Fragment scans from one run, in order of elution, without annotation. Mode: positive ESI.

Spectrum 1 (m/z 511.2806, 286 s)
<pre>
[259.0844, 7]
[203.0514, 20]
[185.0770, 8]
[184.0726, 100]
[175.0267, 9]
[156.0337, 6]
[149.0101, 9]
[139.0749, 8]
[104.1034, 13]
[80.9462, 6]
</pre>

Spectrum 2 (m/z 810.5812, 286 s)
<pre>
[810.5869, 100]
[667.4741, 4]
[552.5190, 4]
[527.2490, 6]
[512.3004, 4]
[511.2933, 6]
[293.0521, 7]
[255.2146, 11]
[161.1336, 6]
[114.0901, 4]
</pre>

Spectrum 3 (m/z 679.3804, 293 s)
<pre>
[338.2743, 15]
[337.2728, 73]
[264.2393, 20]
[263.2363, 100]
[246.2266, 12]
[245.2262, 66]
[175.1473, 12]
[163.1461, 12]
[149.1316, 12]
[109.0990, 12]
</pre>

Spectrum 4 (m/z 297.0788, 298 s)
<pre>
[285.0258, 23]
[284.0280, 28]
[283.0290, 100]
[281.0489, 21]
[267.9963, 23]
[266.9994, 82]
[265.0188, 14]
[227.0375, 12]
[226.0466, 10]
[225.0437, 58]
</pre>

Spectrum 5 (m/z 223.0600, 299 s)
<pre>
[209.0149, 100]
[208.0302, 21]
[207.0309, 52]
[196.9729, 25]
[192.0019, 41]
[190.9998, 47]
[180.9823, 18]
[169.0320, 35]
[155.0260, 15]
[114.9451, 21]
</pre>

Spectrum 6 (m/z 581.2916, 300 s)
<pre>
[337.2717, 36]
[264.2407, 23]
[263.2369, 100]
[246.2299, 14]
[245.2261, 80]
[175.1467, 13]
[135.1160, 12]
[123.1154, 13]
[109.0995, 14]
[95.0835, 14]
</pre>

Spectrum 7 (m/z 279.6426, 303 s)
<pre>
[240.0997, 27]
[216.9789, 22]
[198.9651, 18]
[190.9622, 27]
[184.0725, 100]
[181.0257, 12]
[180.9533, 9]
[136.9295, 17]
[124.9987, 37]
[104.1031, 13]
</pre>

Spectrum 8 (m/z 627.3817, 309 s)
<pre>
[625.0336, 14]
[624.0354, 100]
[542.0057, 12]
[478.9838, 5]
[478.0018, 5]
[351.1812, 11]
[334.1747, 9]
[333.1780, 36]
[315.1697, 11]
[123.0410, 5]
</pre>

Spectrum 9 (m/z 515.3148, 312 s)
<pre>
[262.2245, 20]
[261.2206, 100]
[243.2099, 27]
[173.1312, 22]
[159.1159, 19]
[149.1306, 23]
[135.1151, 25]
[121.0993, 19]
[109.1003, 18]
[95.0838, 18]
</pre>

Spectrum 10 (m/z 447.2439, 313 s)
<pre>
[336.2631, 15]
[335.2593, 100]
[261.2256, 18]
[169.0257, 16]
[149.1333, 14]
[135.1159, 14]
[112.9981, 50]
[107.0850, 20]
[95.0842, 18]
[93.0675, 13]
</pre>

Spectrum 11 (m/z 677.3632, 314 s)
<pre>
[677.3721, 100]
[517.3254, 1]
[516.3232, 2]
[515.3172, 15]
[421.1176, 1]
[365.1057, 2]
[347.6840, 1]
[347.1737, 2]
[347.0904, 1]
[184.0744, 1]
</pre>

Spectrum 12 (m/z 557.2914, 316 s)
<pre>
[314.2755, 21]
[313.2732, 100]
[257.2465, 13]
[240.2394, 10]
[239.2363, 57]
[221.2251, 4]
[184.0726, 8]
[123.1151, 5]
[109.0993, 8]
[95.0843, 6]
</pre>

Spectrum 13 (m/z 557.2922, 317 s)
<pre>
[314.2763, 20]
[313.2730, 100]
[257.2469, 16]
[240.2395, 10]
[239.2364, 55]
[221.2256, 5]
[190.9999, 4]
[123.1155, 6]
[109.0997, 10]
[95.0841, 9]
</pre>

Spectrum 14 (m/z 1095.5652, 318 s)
<pre>
[541.2906, 8]
[540.2908, 24]
[539.2875, 100]
[313.2726, 12]
[240.2399, 4]
[239.2357, 26]
[190.9999, 5]
</pre>

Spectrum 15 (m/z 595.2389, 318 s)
<pre>
[595.2452, 100]
[387.2403, 11]
[375.0272, 14]
[369.2289, 13]
[331.2155, 25]
[313.2038, 18]
[300.9900, 72]
[282.9796, 43]
[264.9701, 21]
[201.0087, 10]
</pre>

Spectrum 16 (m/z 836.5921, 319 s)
<pre>
[836.6012, 100]
[818.5715, 4]
[271.2031, 4]
[261.2207, 8]
[255.1967, 3]
[253.1949, 11]
[149.0215, 4]
[133.1012, 3]
[109.0958, 5]
[107.0844, 3]
</pre>

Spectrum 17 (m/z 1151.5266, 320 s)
<pre>
[614.2643, 6]
[613.2571, 21]
[597.2478, 12]
[596.2501, 30]
[595.2460, 100]
</pre>

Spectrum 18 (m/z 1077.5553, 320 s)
<pre>
[540.2917, 20]
[539.2876, 100]
[521.3405, 17]
[520.3401, 58]
[313.2715, 21]
[240.2427, 8]
[239.2343, 24]
[191.0001, 7]
[184.0727, 21]
[104.1034, 7]
</pre>

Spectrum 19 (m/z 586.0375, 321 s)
<pre>
[559.0233, 20]
[558.0158, 100]
[538.0079, 6]
[475.9931, 21]
[455.9963, 13]
[413.9759, 11]
[393.9706, 7]
[293.0466, 6]
[177.0138, 7]
[125.9860, 7]
</pre>

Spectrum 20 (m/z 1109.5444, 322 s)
<pre>
[614.2562, 5]
[613.2588, 16]
[597.2427, 7]
[596.2490, 29]
[595.2460, 100]
[331.2870, 6]
[313.2722, 20]
[239.2362, 11]
</pre>

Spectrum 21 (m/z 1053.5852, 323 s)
<pre>
[540.2906, 7]
[539.2912, 28]
[538.3069, 38]
[537.3029, 100]
[313.2736, 5]
[239.2361, 11]
</pre>

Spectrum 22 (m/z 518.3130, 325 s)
<pre>
[460.2541, 4]
[459.2447, 14]
[314.2753, 6]
[313.2731, 42]
[185.0758, 4]
[184.0732, 100]
[146.9811, 37]
[124.9938, 4]
[104.1051, 15]
[86.0966, 5]
</pre>

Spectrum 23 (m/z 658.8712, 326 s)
<pre>
[658.8784, 100]
[650.3638, 6]
[649.8743, 10]
[479.1395, 8]
[417.3588, 9]
[416.3520, 30]
[313.2707, 6]
[255.2140, 7]
[161.1321, 13]
[147.1138, 7]
</pre>

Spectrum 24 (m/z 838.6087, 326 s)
<pre>
[838.6182, 100]
[820.6110, 4]
[695.4950, 2]
[261.2181, 2]
[256.2124, 2]
[255.2107, 13]
[184.0732, 2]
[161.1311, 4]
[147.1159, 2]
[114.0892, 3]
</pre>

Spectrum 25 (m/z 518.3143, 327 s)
<pre>
[459.2493, 10]
[313.2709, 23]
[184.0726, 100]
[146.9804, 21]
[124.9994, 6]
[104.1055, 20]
</pre>

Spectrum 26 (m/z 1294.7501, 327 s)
<pre>
[1294.7690, 100]
[839.6228, 4]
[838.6154, 5]
[423.2729, 4]
[417.3539, 4]
[416.3521, 17]
[398.3417, 7]
[273.2222, 5]
[261.2186, 4]
[255.2104, 5]
</pre>

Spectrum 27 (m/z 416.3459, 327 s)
<pre>
[398.3386, 78]
[274.2280, 14]
[273.2203, 96]
[255.2102, 100]
[184.0742, 16]
[162.1317, 19]
[161.1298, 96]
[159.1142, 19]
[147.1160, 25]
[145.1000, 16]
</pre>

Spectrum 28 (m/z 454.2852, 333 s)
<pre>
[314.2768, 16]
[313.2719, 100]
[283.2833, 6]
[282.2788, 26]
[239.2348, 8]
</pre>

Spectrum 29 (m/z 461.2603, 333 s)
<pre>
[336.2611, 17]
[335.2566, 100]
[183.0393, 14]
[155.0061, 8]
[135.1184, 10]
[127.0143, 9]
[109.0988, 8]
[107.0843, 10]
[98.9839, 21]
[95.0832, 21]
</pre>

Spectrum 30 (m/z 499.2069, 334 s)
<pre>
[471.1790, 8]
[336.1946, 5]
[335.1857, 9]
[317.1786, 12]
[257.0082, 7]
[218.9935, 18]
[185.0733, 7]
[184.0732, 100]
[124.9936, 7]
[104.1046, 5]
</pre>

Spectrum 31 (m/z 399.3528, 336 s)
<pre>
[395.9707, 7]
[393.9682, 5]
[297.2933, 23]
[296.2932, 100]
[247.9277, 6]
[228.9721, 5]
[149.9823, 10]
[133.9701, 20]
[117.9565, 6]
[115.9624, 15]
</pre>

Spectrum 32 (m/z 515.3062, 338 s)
<pre>
[478.3268, 12]
[459.2480, 100]
[313.2747, 27]
[216.9800, 5]
[184.0737, 6]
[146.9796, 14]
[104.1058, 56]
</pre>

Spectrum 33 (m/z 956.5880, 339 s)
<pre>
[518.3239, 6]
[498.3431, 5]
[497.3411, 28]
[496.3391, 100]
[478.3329, 7]
[184.0728, 44]
[104.1058, 18]
</pre>

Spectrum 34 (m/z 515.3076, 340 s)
<pre>
[478.3278, 12]
[460.2516, 4]
[459.2475, 100]
[449.1958, 4]
[313.2730, 31]
[240.0982, 5]
[216.9773, 9]
[184.0723, 10]
[146.9804, 14]
[104.1051, 52]
</pre>

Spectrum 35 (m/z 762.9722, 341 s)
<pre>
[534.2882, 7]
[519.3266, 9]
[518.3170, 48]
[496.3508, 18]
[478.3332, 10]
[459.2474, 31]
[313.2748, 9]
[184.0717, 23]
[104.1049, 100]
[86.0929, 8]
</pre>

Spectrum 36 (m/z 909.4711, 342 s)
<pre>
[909.4780, 100]
[747.4290, 2]
[682.3604, 3]
[681.3403, 9]
[632.2605, 2]
[519.3411, 2]
[518.3234, 3]
[496.3442, 3]
[184.0723, 4]
[104.1027, 7]
</pre>

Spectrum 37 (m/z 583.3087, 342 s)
<pre>
[558.0167, 22]
[340.2897, 15]
[339.2884, 45]
[266.2526, 10]
[265.2513, 100]
[247.2393, 41]
[149.1268, 9]
[135.1165, 13]
[121.0980, 15]
[95.0825, 13]
</pre>

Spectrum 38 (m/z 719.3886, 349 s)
<pre>
[719.3976, 100]
[493.2596, 2]
[492.2614, 8]
[491.2590, 24]
[470.2232, 2]
[469.2783, 1]
[469.2036, 9]
[307.2313, 1]
[251.1247, 2]
[121.0998, 1]
</pre>

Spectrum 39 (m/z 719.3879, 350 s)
<pre>
[719.3969, 100]
[493.2683, 2]
[492.2660, 6]
[491.2601, 23]
[470.2088, 3]
[469.2799, 1]
[469.2048, 10]
[307.2267, 2]
[285.0975, 3]
[211.1318, 1]
</pre>

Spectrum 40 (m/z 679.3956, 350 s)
<pre>
[517.3525, 50]
[308.2311, 16]
[307.2254, 97]
[285.1692, 22]
[285.0996, 21]
[215.1786, 16]
[212.1367, 17]
[211.1325, 100]
[193.1210, 63]
[175.1121, 18]
</pre>

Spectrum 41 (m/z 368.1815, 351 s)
<pre>
[303.1139, 8]
[289.1466, 11]
[286.1081, 11]
[285.1002, 100]
[268.0884, 11]
[267.0877, 30]
[249.0789, 14]
[203.0549, 11]
[133.1004, 8]
[93.0723, 7]
</pre>

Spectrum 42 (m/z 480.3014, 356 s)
<pre>
[340.2955, 18]
[339.2892, 100]
[339.2211, 4]
[309.3048, 5]
[308.2910, 16]
[184.0706, 13]
[155.0077, 8]
[135.1095, 5]
[95.0861, 7]
</pre>

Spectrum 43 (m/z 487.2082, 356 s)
<pre>
[473.1972, 45]
[431.1870, 15]
[337.2050, 80]
[319.1891, 25]
[242.9936, 41]
[204.9765, 100]
[190.9607, 14]
[186.9677, 49]
[168.9563, 31]
[150.9472, 14]
</pre>

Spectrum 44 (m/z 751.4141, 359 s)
<pre>
[751.4236, 100]
[589.3771, 2]
[502.2320, 4]
[501.2238, 6]
[492.2639, 6]
[491.2630, 12]
[437.2101, 2]
[307.2230, 4]
[283.1547, 5]
[193.1170, 3]
</pre>

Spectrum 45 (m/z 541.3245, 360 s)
<pre>
[504.3413, 8]
[486.2659, 7]
[485.2632, 100]
[475.2098, 5]
[339.2857, 22]
[339.2182, 4]
[184.0724, 9]
[146.9807, 21]
[104.1047, 45]
[86.0955, 5]
</pre>

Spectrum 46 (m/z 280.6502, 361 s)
<pre>
[216.9796, 72]
[198.9672, 19]
[190.9664, 32]
[184.0726, 100]
[172.9515, 19]
[154.9433, 18]
[149.0115, 21]
[136.9297, 21]
[124.9977, 28]
[104.1038, 26]
</pre>

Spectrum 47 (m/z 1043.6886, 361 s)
<pre>
[1043.7026, 8]
[623.0235, 4]
[622.0344, 17]
[544.3383, 8]
[524.3554, 5]
[523.3608, 26]
[522.3538, 100]
[504.3387, 5]
[184.0731, 32]
[104.1049, 27]
</pre>

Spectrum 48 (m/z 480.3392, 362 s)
<pre>
[480.3458, 48]
[240.0987, 27]
[185.0777, 4]
[184.0731, 100]
[181.0244, 42]
[124.9982, 46]
[104.1055, 60]
[86.0946, 5]
</pre>

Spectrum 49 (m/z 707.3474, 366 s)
<pre>
[705.4092, 49]
[587.4093, 53]
[443.1659, 43]
[336.2573, 48]
[335.2687, 56]
[314.1834, 39]
[267.1551, 51]
[214.9868, 41]
[135.1146, 100]
[119.0833, 41]
</pre>

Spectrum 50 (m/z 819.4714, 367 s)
<pre>
[817.6296, 27]
[817.4586, 58]
[816.6367, 51]
[816.5799, 20]
[657.4365, 22]
[569.2857, 43]
[491.2643, 100]
[491.1910, 27]
[367.1768, 29]
[181.1098, 23]
</pre>

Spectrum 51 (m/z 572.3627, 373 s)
<pre>
[185.0708, 12]
[184.0725, 100]
[104.1034, 17]
</pre>

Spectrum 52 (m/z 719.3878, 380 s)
<pre>
[717.3822, 92]
[520.2983, 16]
[519.2977, 82]
[491.2587, 42]
[442.1794, 32]
[441.1739, 100]
[441.0902, 19]
[333.2417, 17]
[281.1784, 17]
[137.0927, 13]
</pre>

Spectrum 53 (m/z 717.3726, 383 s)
<pre>
[717.3825, 100]
[519.2891, 5]
[493.2621, 3]
[492.2643, 8]
[491.2630, 31]
[469.2054, 3]
[467.1848, 6]
[441.1730, 6]
[251.1212, 3]
[249.1086, 10]
</pre>

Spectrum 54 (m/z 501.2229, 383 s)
<pre>
[501.2292, 11]
[483.2156, 16]
[473.1980, 24]
[337.2050, 56]
[319.1916, 21]
[257.0104, 46]
[218.9939, 100]
[200.9836, 31]
[182.9730, 12]
[164.9616, 12]
</pre>

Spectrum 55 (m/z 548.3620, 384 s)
<pre>
[548.3676, 6]
[473.2010, 7]
[337.2047, 14]
[257.0158, 5]
[218.9949, 16]
[185.0753, 6]
[184.0726, 100]
[182.9728, 5]
[124.9991, 6]
[104.1044, 11]
</pre>

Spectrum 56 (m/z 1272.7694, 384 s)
<pre>
[1272.7833, 100]
[816.6277, 12]
[552.5362, 6]
[417.3564, 7]
[416.3542, 21]
[402.2984, 4]
[401.2896, 23]
[398.3384, 6]
[337.2675, 4]
[255.2027, 10]
</pre>

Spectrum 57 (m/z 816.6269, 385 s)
<pre>
[816.6332, 100]
[799.6118, 4]
[798.6270, 5]
[553.5461, 5]
[401.2899, 4]
[383.2819, 3]
[255.2116, 31]
[239.2321, 5]
[161.1334, 3]
[123.1151, 3]
</pre>

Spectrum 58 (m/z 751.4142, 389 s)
<pre>
[751.4251, 100]
[749.4352, 13]
[749.4094, 13]
[519.2783, 7]
[491.2555, 9]
[473.1933, 26]
[335.2708, 5]
[307.2140, 6]
[253.1511, 8]
[133.0961, 7]
</pre>

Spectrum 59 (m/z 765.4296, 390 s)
<pre>
[765.4321, 100]
[763.4176, 10]
[663.3638, 12]
[491.2545, 15]
[438.1931, 5]
[379.1230, 5]
[313.2797, 6]
[297.1732, 8]
[184.0713, 11]
[135.1124, 6]
</pre>

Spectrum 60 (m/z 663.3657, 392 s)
<pre>
[663.3728, 100]
[645.3854, 6]
[622.0327, 20]
[492.2647, 11]
[491.2612, 42]
[413.1765, 14]
[307.2277, 15]
[193.1236, 5]
[135.1151, 5]
[95.0475, 5]
</pre>

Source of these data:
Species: Homo sapiens and Solanum lycopersicum mixture
Instrument: maXis
Material: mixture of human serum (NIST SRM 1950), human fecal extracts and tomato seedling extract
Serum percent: 25
Extract: 70/30 methanol/water, SPE Oasis HLB
Data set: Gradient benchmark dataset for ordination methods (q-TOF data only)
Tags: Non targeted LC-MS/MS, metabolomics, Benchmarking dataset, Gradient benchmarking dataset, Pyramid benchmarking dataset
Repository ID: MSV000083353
